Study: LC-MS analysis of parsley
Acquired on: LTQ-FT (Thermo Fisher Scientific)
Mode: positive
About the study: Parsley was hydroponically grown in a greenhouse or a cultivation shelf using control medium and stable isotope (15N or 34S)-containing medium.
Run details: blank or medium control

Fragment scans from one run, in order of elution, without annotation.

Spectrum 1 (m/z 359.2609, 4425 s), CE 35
small peaks (<10%): 133.0201 / 147.1216 / 149.0029 / 151.0158 / 161.1238 / 181.0643 / 187.1014 / 202.2084 / 245.0796 / 247.2497 / 251.2306 / 265.2319 / 275.7896 / 292.9832 / 296.3098 / 299.1111 / 313.2338 / 314.0944 / 315.2914 / 317.8682 / 322.8411. big peaks (>50%): 341.3577.

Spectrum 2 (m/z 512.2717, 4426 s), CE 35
mid-size peaks (10-50%): 181.0942 / 253.2797 / 326.6506 / 343.3171 / 359.1882 / 374.2249 / 381.2913 / 392.2452 / 393.3638 / 395.3687 / 417.4963 / 438.1859 / 439.3761 / 453.7157 / 465.8521 / 467.9548 / 474.9790 / 477.0983 / 493.4893 / 495.3625 / 497.9221. big peaks (>50%): 494.4147.

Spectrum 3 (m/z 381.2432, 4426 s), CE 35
small peaks (<10%): 177.0392 / 194.9587 / 209.0207 / 267.1919 / 305.1886 / 311.1825 / 315.2922 / 321.1095 / 323.1363 / 328.2344 / 328.8623 / 334.7101 / 337.2455 / 340.1249 / 343.2006 / 346.4061 / 360.6574 / 364.4135 / 372.2033 / 373.1541. mid-size peaks (10-50%): 362.6504. big peaks (>50%): 363.3413.

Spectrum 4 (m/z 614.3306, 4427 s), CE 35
mid-size peaks (10-50%): 207.0415 / 271.2592 / 311.2056 / 331.2289 / 348.0767 / 385.4748 / 395.4440 / 496.6605 / 533.9692 / 567.6309 / 568.8484 / 572.4074 / 573.3463 / 582.6558 / 583.4379 / 599.1528 / 605.2947. big peaks (>50%): 569.8952 / 577.7086 / 581.7578 / 595.5873 / 596.4437.

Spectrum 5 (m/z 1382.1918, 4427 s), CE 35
mid-size peaks (10-50%): 1099.8439 / 1319.4797 / 1363.7006. big peaks (>50%): 1066.0023 / 1097.3706 / 1216.2336.

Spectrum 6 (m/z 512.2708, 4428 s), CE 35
mid-size peaks (10-50%): 215.2533 / 221.1608 / 235.1755 / 254.2185 / 393.4330 / 436.2552 / 440.0742 / 451.0760 / 451.8021 / 452.7115 / 467.1965 / 469.4447 / 470.7820 / 474.0918 / 480.7864 / 485.3275 / 487.1155 / 498.1776 / 503.2424. big peaks (>50%): 466.1884 / 494.0636 / 494.8303.

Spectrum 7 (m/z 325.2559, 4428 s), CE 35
small peaks (<10%): 94.9695 / 109.0671 / 123.1173 / 137.0372 / 150.9876 / 167.1564 / 169.1035 / 181.1378 / 183.0369 / 197.1547 / 211.1300 / 213.0326 / 237.0846 / 247.2948 / 267.0997 / 278.9392 / 289.1665 / 297.1560 / 309.2722. mid-size peaks (10-50%): 268.1728 / 307.2179. big peaks (>50%): 269.2681.

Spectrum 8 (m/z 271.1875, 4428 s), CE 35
small peaks (<10%): 95.0545 / 109.1004 / 122.9900 / 128.9435 / 147.1694 / 154.9789 / 156.9816 / 171.1005 / 173.1099 / 183.1121 / 201.0645 / 211.2500 / 213.1195 / 215.1222 / 229.0423 / 235.2649 / 242.9919 / 261.9631. mid-size peaks (10-50%): 142.9777 / 192.9933 / 230.0455. big peaks (>50%): 253.1642.

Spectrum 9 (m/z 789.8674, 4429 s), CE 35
mid-size peaks (10-50%): 419.2440 / 442.3878 / 487.8708 / 615.3946 / 639.4778 / 645.3323 / 683.4676 / 714.7336 / 717.2374 / 722.1885 / 731.9966 / 739.9959 / 747.4431 / 752.7039 / 753.3962 / 757.7656 / 767.8828 / 772.2458. big peaks (>50%): 551.2543 / 729.4034 / 771.3711 / 780.1362.

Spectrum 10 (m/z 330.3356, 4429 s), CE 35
small peaks (<10%): 102.0721 / 106.0572 / 253.9167 / 289.2068 / 300.9718 / 313.2491 / 321.8087. big peaks (>50%): 312.3889.

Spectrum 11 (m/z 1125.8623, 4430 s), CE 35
mid-size peaks (10-50%): 1049.3148 / 1082.0873 / 1107.4517. big peaks (>50%): 870.8293 / 1094.9982 / 1108.0603 / 1119.6189.

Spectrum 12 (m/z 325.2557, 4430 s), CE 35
small peaks (<10%): 108.9640 / 123.1013 / 129.0998 / 143.0049 / 145.0831 / 151.0582 / 155.0643 / 169.1389 / 171.0708 / 181.2173 / 183.0167 / 185.1631 / 197.0632 / 211.0680 / 212.0884 / 213.1081 / 229.2129 / 247.2946 / 278.9353. mid-size peaks (10-50%): 268.1257 / 307.3077. big peaks (>50%): 269.1805.

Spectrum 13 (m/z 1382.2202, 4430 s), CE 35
big peaks (>50%): 1299.5857.

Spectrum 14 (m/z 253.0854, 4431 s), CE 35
small peaks (<10%): 103.1050 / 128.9846 / 129.9730 / 132.8930 / 141.1795 / 152.0036 / 154.1412 / 167.1962 / 179.0074 / 182.2262 / 185.1171 / 197.1486 / 209.9430 / 222.8712 / 225.2139 / 239.0763. mid-size peaks (10-50%): 238.1558. big peaks (>50%): 151.0692.

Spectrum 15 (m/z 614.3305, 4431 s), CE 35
small peaks (<10%): 221.1925 / 265.1503 / 554.9893 / 558.3768 / 584.3959. mid-size peaks (10-50%): 278.9373 / 395.8826 / 429.4630 / 460.5295 / 502.3920 / 517.1118 / 527.5384 / 567.6331 / 568.2752 / 570.4420 / 572.5570 / 573.7160 / 578.0955 / 581.8569 / 596.4748 / 597.2587. big peaks (>50%): 595.5458.

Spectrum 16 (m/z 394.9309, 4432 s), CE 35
small peaks (<10%): 237.2481 / 241.1938 / 267.0596 / 276.8434 / 279.2744 / 300.3411 / 311.0101 / 321.2928 / 331.3260 / 335.2449 / 337.3071 / 348.2048 / 349.1391 / 350.8866 / 353.1205 / 354.1570 / 363.3053 / 367.1676 / 372.3160 / 375.4353. mid-size peaks (10-50%): 386.4309. big peaks (>50%): 377.3739.

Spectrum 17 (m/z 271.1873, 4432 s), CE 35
small peaks (<10%): 76.8766 / 80.9694 / 95.0285 / 97.0885 / 109.0938 / 128.9126 / 147.0241 / 154.9495 / 157.0385 / 165.1016 / 171.0656 / 183.0059 / 211.0922 / 214.9735 / 225.0188 / 229.1510 / 229.9389 / 235.0993 / 239.1854 / 254.1263. mid-size peaks (10-50%): 193.0609. big peaks (>50%): 253.2299.

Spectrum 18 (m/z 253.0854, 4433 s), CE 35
small peaks (<10%): 102.9730 / 105.0853 / 123.0493 / 141.0511 / 147.0654 / 154.0152 / 154.9821 / 164.9021 / 165.9654 / 179.2032 / 182.1208 / 190.1019 / 193.9459 / 197.1387 / 211.1596 / 225.1449 / 239.1490 / 251.1177. mid-size peaks (10-50%): 128.9714 / 152.0611 / 238.1189. big peaks (>50%): 151.0034.

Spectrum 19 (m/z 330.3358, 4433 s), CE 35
small peaks (<10%): 101.9769 / 105.9649 / 268.3233 / 288.8824 / 298.3566. big peaks (>50%): 312.3589.

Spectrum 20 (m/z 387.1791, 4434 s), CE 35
small peaks (<10%): 202.9399 / 279.1827 / 287.2243 / 315.2174 / 340.3425 / 356.4362 / 372.4196. mid-size peaks (10-50%): 118.9335 / 127.0034 / 137.0934 / 232.9711 / 263.0209 / 265.0971 / 324.3965 / 331.1112 / 341.1750 / 359.2831 / 369.9732 / 377.7597. big peaks (>50%): 281.2000 / 368.3663 / 369.2714.

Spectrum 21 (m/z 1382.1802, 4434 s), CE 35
mid-size peaks (10-50%): 1343.8394 / 1362.1140. big peaks (>50%): 1364.6208.

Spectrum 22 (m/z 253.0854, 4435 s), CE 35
small peaks (<10%): 102.9776 / 123.0303 / 146.9187 / 151.9740 / 157.1456 / 167.1897 / 177.1498 / 179.0628 / 180.1913 / 185.1875 / 197.1416 / 225.2226 / 236.2684 / 239.1309. mid-size peaks (10-50%): 129.0770 / 238.1144. big peaks (>50%): 151.0094.

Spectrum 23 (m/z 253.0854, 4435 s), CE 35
small peaks (<10%): 130.0158 / 167.0779 / 179.0299 / 197.1237 / 226.1479 / 239.1317 / 251.1477. mid-size peaks (10-50%): 128.9941 / 151.9851 / 225.1415 / 238.0928. big peaks (>50%): 151.0083.

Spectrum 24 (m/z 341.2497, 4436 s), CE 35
small peaks (<10%): 109.0758 / 121.0351 / 123.0799 / 135.0220 / 147.0794 / 149.1256 / 157.1080 / 161.1148 / 163.1418 / 175.1260 / 186.8911 / 203.0734 / 205.1257 / 217.1207 / 231.1046 / 245.1874 / 247.2528 / 285.2750 / 305.3553 / 313.3102. big peaks (>50%): 323.2735.

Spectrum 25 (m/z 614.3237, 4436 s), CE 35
mid-size peaks (10-50%): 344.9718 / 358.1721 / 436.3905 / 441.7491 / 443.5290 / 444.4966 / 451.5105 / 469.2566 / 504.7151 / 535.2827 / 541.4411 / 545.0184 / 569.2607 / 570.5222 / 584.5695 / 587.0927 / 593.3611 / 596.3465 / 603.2688 / 607.2178. big peaks (>50%): 567.6732 / 595.6081.

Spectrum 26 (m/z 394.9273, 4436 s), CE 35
small peaks (<10%): 168.1513 / 223.2312 / 293.2753 / 297.2260 / 300.2875 / 301.3049 / 309.3039 / 320.3436 / 321.1750 / 333.0816 / 335.3295 / 339.4210 / 343.3782 / 348.3660 / 349.1776 / 353.2046 / 371.4584 / 379.3301 / 385.2482 / 386.3174. mid-size peaks (10-50%): 337.2768. big peaks (>50%): 377.3305.

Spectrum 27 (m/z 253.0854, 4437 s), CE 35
small peaks (<10%): 129.0575 / 152.0022 / 167.1682 / 179.1153 / 185.0365 / 197.1411 / 225.0934 / 239.1547. mid-size peaks (10-50%): 238.0729. big peaks (>50%): 150.9912.

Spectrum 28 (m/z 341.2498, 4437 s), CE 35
small peaks (<10%): 109.0582 / 121.1299 / 123.0286 / 135.0957 / 137.0890 / 147.0421 / 149.0954 / 157.1114 / 161.0209 / 163.0590 / 173.1034 / 183.1942 / 203.0817 / 205.1372 / 217.1143 / 231.1795 / 247.2148 / 294.9785 / 299.2729 / 305.3001. big peaks (>50%): 323.2252.

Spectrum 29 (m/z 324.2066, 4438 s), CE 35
small peaks (<10%): 212.1062. big peaks (>50%): 268.1402.

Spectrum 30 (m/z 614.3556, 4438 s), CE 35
small peaks (<10%): 303.2239 / 347.9880 / 437.0162 / 444.3043 / 479.2729 / 483.4221 / 490.0644 / 497.4962 / 498.2933 / 505.5207 / 507.7145 / 539.5583 / 553.5073 / 571.4068 / 572.7939 / 594.3142. mid-size peaks (10-50%): 567.7302 / 568.6058 / 591.4915 / 595.1934 / 605.4662. big peaks (>50%): 596.2952.

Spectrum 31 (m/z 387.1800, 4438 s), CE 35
small peaks (<10%): 297.0267 / 343.1090. mid-size peaks (10-50%): 118.9864 / 126.9527 / 137.1459 / 212.8907 / 213.9985 / 233.0302 / 245.1881 / 255.1013 / 261.1193 / 265.1863 / 282.9083 / 323.6640 / 327.2707 / 351.3623 / 367.1351 / 378.0756. big peaks (>50%): 263.1202 / 281.0308 / 368.3842 / 369.2505.

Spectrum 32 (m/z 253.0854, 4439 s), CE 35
small peaks (<10%): 129.1159 / 167.0682 / 179.1529 / 185.2001 / 225.1571 / 226.0257 / 239.0963. mid-size peaks (10-50%): 152.0311 / 238.1165. big peaks (>50%): 150.9887.

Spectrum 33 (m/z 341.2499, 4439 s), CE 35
small peaks (<10%): 107.0620 / 109.0629 / 121.0770 / 135.0010 / 146.9668 / 149.1330 / 161.0305 / 175.0258 / 183.1222 / 187.0828 / 189.0443 / 203.1182 / 217.1238 / 231.1029 / 245.2234 / 299.2753 / 305.3270. big peaks (>50%): 323.2473.

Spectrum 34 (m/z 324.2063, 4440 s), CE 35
small peaks (<10%): 212.0675. big peaks (>50%): 268.1696.

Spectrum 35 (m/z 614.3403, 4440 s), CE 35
small peaks (<10%): 265.3065 / 307.3544 / 333.0817 / 384.1759 / 414.3013 / 445.4720 / 511.6518 / 564.9326 / 574.7488 / 584.9893. mid-size peaks (10-50%): 349.3809 / 521.1702 / 567.5775 / 568.2300 / 569.0248 / 577.8986 / 582.3007 / 593.8685 / 594.5989 / 597.4279 / 605.0278. big peaks (>50%): 596.0291.

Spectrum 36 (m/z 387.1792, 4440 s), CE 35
small peaks (<10%): 157.1479 / 172.9422 / 202.2055 / 211.1950 / 327.2069 / 343.7367 / 345.0908 / 359.3214. mid-size peaks (10-50%): 119.0423 / 127.0374 / 137.0875 / 223.1931 / 232.9894 / 244.9881 / 265.1876 / 324.3382 / 341.3578 / 351.2904 / 378.3646. big peaks (>50%): 263.0222 / 281.1359 / 369.3842.

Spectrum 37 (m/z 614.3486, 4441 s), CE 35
mid-size peaks (10-50%): 205.0240 / 226.2185 / 231.2877 / 300.2867 / 305.3362 / 344.8534 / 362.3856 / 432.5137 / 457.1534 / 509.5716 / 514.1289 / 555.3734 / 573.0814 / 577.7379 / 578.7202. big peaks (>50%): 421.0719 / 567.7616 / 569.5159 / 584.0880 / 595.5118 / 596.5587 / 597.3629.

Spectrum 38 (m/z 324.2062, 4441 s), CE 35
small peaks (<10%): 212.0907. big peaks (>50%): 268.1313.

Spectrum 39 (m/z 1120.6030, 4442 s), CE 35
mid-size peaks (10-50%): 678.2076 / 778.0732 / 890.2640 / 900.5684 / 990.1637 / 1034.7166 / 1072.2281 / 1079.5199 / 1082.9181 / 1084.5806 / 1102.0903 / 1102.8777. big peaks (>50%): 1083.5939.

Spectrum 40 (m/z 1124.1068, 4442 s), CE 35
small peaks (<10%): 920.0664. mid-size peaks (10-50%): 536.6481 / 757.3585 / 767.1361 / 768.1821 / 878.8156 / 991.3010 / 992.1875 / 993.3711 / 1053.4070 / 1056.7930 / 1090.9069. big peaks (>50%): 1106.4717.

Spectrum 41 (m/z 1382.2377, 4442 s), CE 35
mid-size peaks (10-50%): 743.4311 / 1330.7349. big peaks (>50%): 1263.8129 / 1364.4691.

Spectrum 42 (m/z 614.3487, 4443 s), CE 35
mid-size peaks (10-50%): 197.1204 / 341.3628 / 351.3745 / 360.1823 / 395.3951 / 396.2386 / 442.7040 / 458.9361 / 468.5591 / 488.1732 / 502.6149 / 509.3384 / 523.7297 / 562.8432 / 578.2888 / 589.3405 / 600.1267 / 604.5636. big peaks (>50%): 568.4698 / 595.2713 / 595.8760 / 596.6587.

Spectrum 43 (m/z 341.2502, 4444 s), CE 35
small peaks (<10%): 247.0583 / 307.3772. big peaks (>50%): 325.3007.

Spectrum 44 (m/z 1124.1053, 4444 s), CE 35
mid-size peaks (10-50%): 829.6919 / 1048.2316 / 1093.8508. big peaks (>50%): 858.7869 / 872.4794 / 931.3903 / 992.3813 / 1077.0833 / 1106.1851.

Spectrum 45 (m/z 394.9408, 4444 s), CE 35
small peaks (<10%): 123.0245 / 237.2074 / 241.1317 / 249.1534 / 254.9941 / 270.9903 / 277.2357 / 283.3314 / 291.0830 / 299.1819 / 307.1436 / 309.3032 / 326.1085 / 335.1441 / 337.2454 / 348.3723 / 349.3574 / 351.3173 / 366.9960 / 385.2113. mid-size peaks (10-50%): 376.2187. big peaks (>50%): 377.3335.

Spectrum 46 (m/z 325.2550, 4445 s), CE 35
small peaks (<10%): 94.9699 / 109.1468 / 118.9732 / 121.1025 / 142.9546 / 154.9612 / 157.1390 / 164.9489 / 169.1469 / 171.0790 / 183.1112 / 185.1087 / 197.0449 / 212.0856 / 213.0731 / 215.0807 / 225.1311 / 247.2666 / 279.2628. mid-size peaks (10-50%): 268.1740 / 307.2136. big peaks (>50%): 269.2538.

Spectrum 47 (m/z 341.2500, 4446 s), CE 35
small peaks (<10%): 247.2426 / 307.2617. big peaks (>50%): 325.3091.

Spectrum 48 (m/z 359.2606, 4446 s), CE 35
small peaks (<10%): 106.1206 / 108.8690 / 121.1235 / 151.0579 / 171.1770 / 187.0699 / 205.2494 / 231.1408 / 235.2159 / 247.2622 / 249.0422 / 251.2885 / 265.2913 / 269.2599 / 295.7218 / 313.2303 / 314.3670 / 315.2921 / 318.2023 / 342.1404. mid-size peaks (10-50%): 323.2338. big peaks (>50%): 341.3039.

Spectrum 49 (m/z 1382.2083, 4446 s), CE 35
big peaks (>50%): 1057.0604 / 1291.8607.

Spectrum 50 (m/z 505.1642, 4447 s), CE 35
mid-size peaks (10-50%): 174.9161 / 216.1604 / 251.2084 / 253.1298 / 285.3539 / 297.2412 / 305.2284 / 307.3618 / 314.1858 / 381.3555 / 388.3024 / 407.0194 / 417.1901 / 427.8331 / 458.8470 / 460.3884 / 461.4164 / 469.4195 / 486.4227 / 488.8952 / 490.0694. big peaks (>50%): 487.2668.

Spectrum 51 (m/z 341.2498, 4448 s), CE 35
small peaks (<10%): 247.2896 / 269.1107 / 307.2843. big peaks (>50%): 325.3196.

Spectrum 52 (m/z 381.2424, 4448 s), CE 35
small peaks (<10%): 163.9495 / 209.1602 / 242.0814 / 273.7382 / 279.3045 / 295.2628 / 303.2951 / 307.0630 / 321.2749 / 323.1250 / 325.2511 / 328.3643 / 334.7945 / 337.1059 / 337.9957 / 339.8183 / 343.9345 / 346.3573 / 353.0276 / 364.2747 / 372.3228. big peaks (>50%): 363.2408.

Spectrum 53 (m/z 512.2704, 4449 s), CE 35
mid-size peaks (10-50%): 272.2221 / 287.0079 / 297.2608 / 331.0291 / 370.1647 / 382.3405 / 390.8893 / 409.4728 / 426.7022 / 436.1790 / 441.6582 / 449.1146 / 466.2827 / 471.2213 / 483.2523 / 484.8235 / 489.6752 / 491.1863 / 496.7473 / 503.2639. big peaks (>50%): 493.3629 / 494.3308.

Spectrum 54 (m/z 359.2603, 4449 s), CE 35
small peaks (<10%): 132.9508 / 151.0009 / 165.1284 / 203.0816 / 247.2090 / 251.2784 / 255.1371 / 272.2297 / 274.8045 / 276.2099 / 298.2500 / 301.3022 / 313.2662 / 315.2021 / 316.0790 / 317.8176 / 319.1895 / 323.3239 / 331.2881 / 342.3748 / 350.0851. big peaks (>50%): 341.2828.

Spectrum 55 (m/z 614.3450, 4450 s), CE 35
mid-size peaks (10-50%): 189.1056 / 249.0023 / 253.0750 / 287.1627 / 317.0749 / 411.2834 / 492.0785 / 517.5455 / 552.4195 / 553.2210 / 565.4340 / 573.0352 / 578.4151 / 579.2473 / 581.6848 / 596.9661 / 597.5721 / 605.0977 / 607.2021. big peaks (>50%): 568.1690 / 595.4453 / 596.2895.

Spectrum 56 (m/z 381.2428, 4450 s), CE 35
small peaks (<10%): 128.0299 / 151.1135 / 209.1808 / 237.0434 / 241.0283 / 251.2835 / 278.9838 / 291.3240 / 293.1750 / 319.3302 / 321.2203 / 323.1964 / 336.8479 / 340.1743 / 344.3793 / 346.3896 / 351.3368 / 357.7220 / 364.3642 / 371.4101 / 372.4313. big peaks (>50%): 363.3120.

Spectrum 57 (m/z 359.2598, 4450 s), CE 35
small peaks (<10%): 106.0327 / 109.0411 / 133.0430 / 202.1179 / 209.0331 / 227.2334 / 239.0491 / 247.2132 / 251.1804 / 257.1989 / 265.0089 / 271.3359 / 275.0571 / 275.9215 / 295.3658 / 299.2735 / 313.2319 / 342.2333 / 350.4145. mid-size peaks (10-50%): 323.3215. big peaks (>50%): 340.6838 / 341.3494.

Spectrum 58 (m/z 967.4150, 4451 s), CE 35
small peaks (<10%): 431.0903 / 555.3221 / 929.1148. mid-size peaks (10-50%): 636.7563 / 691.4024 / 697.5403 / 712.9997 / 809.2232 / 815.8682 / 903.2435 / 912.4658 / 921.5832 / 927.8003 / 931.2023 / 949.8532. big peaks (>50%): 949.1208.

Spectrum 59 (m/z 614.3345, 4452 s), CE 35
mid-size peaks (10-50%): 237.0938 / 292.7973 / 295.9284 / 351.1743 / 457.9355 / 463.5681 / 478.1504 / 485.2128 / 493.4684 / 499.1747 / 520.1109 / 525.2681 / 526.7391 / 546.9412 / 557.8813 / 568.1483 / 569.3996 / 570.8648 / 596.4802 / 605.1948. big peaks (>50%): 595.3694 / 597.5925.

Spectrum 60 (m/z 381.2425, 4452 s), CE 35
small peaks (<10%): 209.1268 / 250.9260 / 269.3325 / 293.0510 / 299.3363 / 305.0233 / 307.1289 / 321.1539 / 323.1075 / 328.3738 / 335.2198 / 337.3600 / 339.3294 / 345.2038 / 346.3492 / 350.9527 / 360.0361 / 360.6932 / 362.1683 / 364.2550 / 372.4282. big peaks (>50%): 363.3376.

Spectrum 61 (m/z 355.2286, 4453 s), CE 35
small peaks (<10%): 131.1143 / 157.1560 / 187.1540 / 201.2087 / 207.1885 / 225.2364 / 237.1018 / 250.1703 / 255.1167 / 267.0378 / 281.1771 / 295.0937 / 296.7112 / 305.7808 / 309.0944 / 311.3688 / 319.3623 / 325.8005 / 330.8359 / 346.1455. mid-size peaks (10-50%): 313.7782. big peaks (>50%): 337.3732.

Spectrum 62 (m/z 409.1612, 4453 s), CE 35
small peaks (<10%): 210.0226 / 237.1473 / 239.2350 / 273.2676 / 279.1143 / 297.2899 / 315.2660 / 333.3698 / 349.1593 / 352.0170 / 363.2051 / 370.7650 / 372.3619 / 388.8095 / 392.6999 / 397.8605 / 400.2982. mid-size peaks (10-50%): 289.2116 / 351.1696 / 368.0410 / 373.3195. big peaks (>50%): 391.4104.

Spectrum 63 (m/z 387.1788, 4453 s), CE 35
mid-size peaks (10-50%): 119.8965 / 126.9435 / 181.0827 / 234.0860 / 263.2155 / 264.0209 / 265.3036 / 281.1288 / 311.3295 / 316.1995 / 340.9864 / 342.2213 / 346.9407 / 354.9489 / 361.1520 / 361.9556 / 364.4360 / 365.9028 / 371.2400. big peaks (>50%): 282.1158 / 369.3351 / 370.2325.
